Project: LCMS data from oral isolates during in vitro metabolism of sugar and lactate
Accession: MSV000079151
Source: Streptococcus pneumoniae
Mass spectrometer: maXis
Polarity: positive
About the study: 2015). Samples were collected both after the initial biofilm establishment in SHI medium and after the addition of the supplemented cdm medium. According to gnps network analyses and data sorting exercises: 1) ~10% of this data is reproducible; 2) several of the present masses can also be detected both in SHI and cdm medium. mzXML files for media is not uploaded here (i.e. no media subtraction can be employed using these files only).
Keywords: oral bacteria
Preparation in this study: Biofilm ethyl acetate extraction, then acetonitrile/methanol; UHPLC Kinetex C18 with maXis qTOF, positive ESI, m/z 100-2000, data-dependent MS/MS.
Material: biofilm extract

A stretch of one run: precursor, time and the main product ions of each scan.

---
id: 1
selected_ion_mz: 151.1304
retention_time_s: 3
mz_values: [135.104,151.131,134.096,132.004,136.104,94.076,106.070,108.080,119.078,149.186,146.999,112.961,120.078,122.094,105.054,136.972,117.067]
intensity_values: [9999,4835,4290,1774,1340,1286,1123,1069,1014,996,941,905,869,724,634,543,507]

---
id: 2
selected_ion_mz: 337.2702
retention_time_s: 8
mz_values: [337.269,335.255,244.994,150.951,262.974,295.092,315.066,257.098,316.980,197.128,108.049,313.109,323.236,208.964,277.917,233.090,276.952,294.912]
intensity_values: [9999,1725,1317,1224,1187,1169,1094,1058,1058,1020,983,983,946,928,928,909,872,872]

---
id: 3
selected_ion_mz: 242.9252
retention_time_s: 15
mz_values: [203.053,204.056,241.035,182.908,174.940,227.128,191.979,112.897,120.972,205.047,175.938,221.056,241.227,157.004,177.057,186.909,196.880,201.074]
intensity_values: [9999,2058,1248,1009,850,823,717,704,704,664,651,624,518,505,505,505,438,305]

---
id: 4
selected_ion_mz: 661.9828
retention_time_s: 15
mz_values: [659.985,661.979,203.052,216.923,312.855,244.870,254.898,226.948,362.834,438.805,352.895,219.026,221.018,122.922,410.764,342.866,402.803,320.792]
intensity_values: [9999,1177,1157,948,800,583,563,540,482,478,474,435,427,361,361,346,346,338]

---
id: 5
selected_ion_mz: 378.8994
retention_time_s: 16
mz_values: [164.930,203.051,202.067,196.864,198.863,200.901,200.861,120.966,322.854,199.103,262.910,330.754,254.816,186.913,212.857,204.054,218.919,284.888]
intensity_values: [9999,8974,8315,4362,3715,1571,1416,1388,870,814,814,799,785,771,771,757,757,743]

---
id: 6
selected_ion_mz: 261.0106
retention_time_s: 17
mz_values: [203.053,229.035,164.930,243.047,230.037,225.036,224.890,211.023,142.047,142.945,203.031,201.043,202.069,169.093,210.102,202.043,169.008,259.100]
intensity_values: [9999,9930,3788,2831,2695,2286,2184,2047,1842,1775,1775,1706,1706,1672,1637,1604,1467,1467]

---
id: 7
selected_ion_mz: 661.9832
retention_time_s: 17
mz_values: [659.987,203.053,181.005,661.982,219.023,254.898,298.811,164.928,180.906,304.833,362.828,248.868,221.024,244.870,302.829,436.729,224.862,282.851]
intensity_values: [9999,2524,1426,1208,1200,1099,1099,956,881,856,831,797,746,738,721,688,679,663]

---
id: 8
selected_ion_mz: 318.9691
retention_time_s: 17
mz_values: [140.068,203.052,138.906,204.061,164.931,138.055,141.070,317.128,96.079,261.060,199.989,250.923,124.996,284.032,300.070,169.101,135.002,140.903]
intensity_values: [9999,6401,1461,1107,1077,903,798,580,535,527,482,475,444,444,444,437,414,399]

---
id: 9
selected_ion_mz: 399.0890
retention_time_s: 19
mz_values: [219.027,217.033,217.068,180.903,182.903,203.053,221.023,218.987,235.042,220.041,244.894,150.981,104.991,218.044,161.090,198.969,218.078,98.974]
intensity_values: [9999,9389,4614,4270,2446,2206,1761,1509,1406,887,875,849,811,785,773,773,760,748]

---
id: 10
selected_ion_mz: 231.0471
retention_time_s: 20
mz_values: [231.047,199.017,153.066,149.064,95.061,132.067,203.057,105.017,168.010,213.034,145.048,229.118,116.068,195.135,216.918,171.031,100.074,213.226]
intensity_values: [9999,1894,1322,1256,1233,1233,1211,1167,1167,1167,1146,1123,1101,991,903,837,771,573]

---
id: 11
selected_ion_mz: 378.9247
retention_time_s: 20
mz_values: [203.052,200.043,202.066,199.066,164.929,175.060,261.051,287.008,221.065,260.868,170.032,217.027,231.044,154.941,209.049,289.221,186.912,189.035]
intensity_values: [9999,1687,1293,1023,975,671,671,602,560,553,477,470,470,456,449,429,408,408]

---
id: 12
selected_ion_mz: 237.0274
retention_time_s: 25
mz_values: [235.118,110.071,189.039,237.025,217.105,154.070,141.016,119.030,174.022,129.021,155.076,102.131,112.006,164.969,190.117,195.074,162.989,207.118]
intensity_values: [9999,3015,2052,1684,1454,1236,1046,1033,1019,992,978,951,951,951,937,883,815,801]

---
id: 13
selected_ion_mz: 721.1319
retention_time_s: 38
mz_values: [622.025,100.112,623.025,540.008,624.023,541.058,101.116,625.037,393.962,457.000,289.958,622.159,372.941,416.879,354.991,639.107,475.998,364.001]
intensity_values: [9999,2304,1525,765,579,524,482,417,315,311,292,292,287,287,283,278,274,269]

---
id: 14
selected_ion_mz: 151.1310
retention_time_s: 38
mz_values: [135.104,134.096,151.133,120.080,136.107,110.975,106.072,140.025,111.004,104.050,124.074,118.064,122.091,133.089,132.006,136.929,122.026,136.009]
intensity_values: [9999,2724,2520,2369,1819,893,797,689,657,582,582,549,538,538,495,441,409,398]

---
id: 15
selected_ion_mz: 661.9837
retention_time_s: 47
mz_values: [659.981,570.663,395.098,383.951,373.233,385.966,393.972,400.186,486.208,657.996,256.138,435.008,340.955,647.101,210.064,249.104,565.014,138.057]
intensity_values: [9999,1623,1537,1363,1341,1321,1299,1299,1299,1255,1212,1212,1190,1082,1061,1061,1061,1039]

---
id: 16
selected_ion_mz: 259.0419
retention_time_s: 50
mz_values: [259.041,219.013,146.996,98.983,131.112,139.113,194.963,167.914,172.006,257.044,241.143,95.088,140.962,191.035,207.003,110.973,243.044,230.010]
intensity_values: [9999,1853,1709,1341,1166,1134,1118,1086,1070,1070,1022,1006,991,975,975,958,958,911]

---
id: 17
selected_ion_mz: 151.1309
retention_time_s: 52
mz_values: [135.103,134.096,151.133,120.079,136.107,132.004,98.975,110.974,121.014,107.033,123.939,149.115,92.052,134.878,107.089,128.988,148.106,106.064]
intensity_values: [9999,2960,1981,1406,1246,1119,777,746,724,703,661,639,629,618,607,597,543,490]

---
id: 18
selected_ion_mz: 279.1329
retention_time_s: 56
mz_values: [262.038,230.010,136.075,186.021,156.014,116.072,174.019,187.999,190.015,203.028,216.032,217.034,223.013,144.007,279.132,184.006,263.042,239.046]
intensity_values: [9999,3916,2844,2817,2761,2365,2365,2027,1999,1887,1648,1648,1577,1521,1197,1169,1169,1099]

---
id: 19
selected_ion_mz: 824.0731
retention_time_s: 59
mz_values: [644.007,645.023,203.053,196.076,274.988,447.958,569.408,666.549,572.847,372.922,685.998,374.815,159.047,544.893,578.032,460.927,747.029,199.075]
intensity_values: [9999,3889,2106,1578,1327,1327,1327,1236,1213,1190,1190,1167,1121,1121,1075,1030,1007,984]

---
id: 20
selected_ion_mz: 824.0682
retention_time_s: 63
mz_values: [644.006,203.050,645.011,538.427,510.482,621.996,260.020,540.951,219.104,478.007,642.911,736.816,642.230,215.020,679.802,432.873,610.849,681.798]
intensity_values: [9999,2429,2311,1579,1556,1533,1439,1415,1273,1226,1226,1226,1179,1132,1085,1037,1037,1014]

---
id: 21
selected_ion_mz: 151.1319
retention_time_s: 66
mz_values: [135.104,134.095,151.129,136.105,122.096,135.001,93.056,104.050,95.051,110.978,140.037,120.079,107.089,140.073,118.070,121.023,134.057,110.012]
intensity_values: [9999,2527,1861,1561,1041,936,718,708,583,572,572,541,531,531,520,499,499,489]

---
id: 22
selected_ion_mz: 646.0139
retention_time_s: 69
mz_values: [644.007,646.019,644.111,330.148,484.013,196.966,481.808,386.088,281.057,468.922,475.005,637.709,504.452,582.159,398.846,270.911,364.142,473.882]
intensity_values: [9999,1064,535,452,404,380,374,339,327,321,321,309,297,297,291,279,279,279]

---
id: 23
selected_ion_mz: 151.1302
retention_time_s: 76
mz_values: [135.104,134.095,151.130,128.022,120.079,136.932,110.978,109.051,119.076,128.984,110.008,108.047,136.110,109.083,149.113,111.979,94.076]
intensity_values: [9999,6379,4246,2784,2052,1442,1423,1361,1260,1219,1097,1016,1016,894,813,732,691]

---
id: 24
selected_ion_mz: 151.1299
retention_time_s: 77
mz_values: [135.104,134.095,151.130,120.080,136.109,119.091,90.981,120.051,124.074,129.020,122.081,118.068,110.006,132.001,149.059,106.062,98.985,107.079]
intensity_values: [9999,3867,3138,2264,1617,1003,987,970,938,922,873,857,809,663,663,647,631,598]

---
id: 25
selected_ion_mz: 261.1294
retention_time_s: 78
mz_values: [261.129,220.134,141.005,238.957,237.032,109.096,161.858,205.035,258.248,107.050,174.093,184.998,155.087,221.012,128.982,191.029,162.979,235.023]
intensity_values: [9999,1028,1014,936,922,856,843,843,843,830,830,830,817,804,790,778,764,751]

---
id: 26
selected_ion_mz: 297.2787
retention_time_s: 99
mz_values: [130.159,257.247,207.049,238.960,295.215,265.256,196.182,131.169,258.981,239.238,155.000,209.183,109.098,151.144,222.235,247.132,247.231,273.028]
intensity_values: [9999,3042,1511,1471,1372,1312,1252,1213,1193,1153,1133,1133,1113,1074,1053,1053,1053,1053]

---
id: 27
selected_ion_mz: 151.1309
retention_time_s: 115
mz_values: [135.104,151.128,134.095,120.081,118.066,136.103,129.040,122.063,110.973,136.130,105.035,130.967,122.093,132.176,128.986,131.998,137.176,137.107]
intensity_values: [9999,5429,4155,1736,1163,1003,987,939,892,860,764,764,732,685,637,605,605,589]

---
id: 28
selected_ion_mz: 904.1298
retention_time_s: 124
mz_values: [644.010,283.105,645.007,646.418,529.977,469.335,655.385,281.110,662.983,525.889,691.011,577.529,523.897,532.978,622.021,279.106,520.844,590.998]
intensity_values: [9999,3359,2495,1328,1307,1288,1288,1267,1167,1147,1106,1086,1026,1006,1006,965,945,945]

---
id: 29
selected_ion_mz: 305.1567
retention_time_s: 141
mz_values: [305.156,113.062,185.982,184.038,98.061,225.062,152.982,207.052,211.121,287.228,133.100,167.082,179.054,205.004,168.067,188.023,171.016,217.000]
intensity_values: [9999,1837,1595,1317,1280,1187,1113,1076,1039,1039,1020,983,983,983,965,965,946,909]

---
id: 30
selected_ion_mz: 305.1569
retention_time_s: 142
mz_values: [305.157,181.955,280.994,165.021,181.095,184.020,130.159,275.173,169.945,261.061,172.123,206.054,219.903,260.119,131.090,153.021,178.873,244.909]
intensity_values: [9999,1113,1113,1029,973,904,876,807,793,779,751,751,751,751,723,723,723,723]
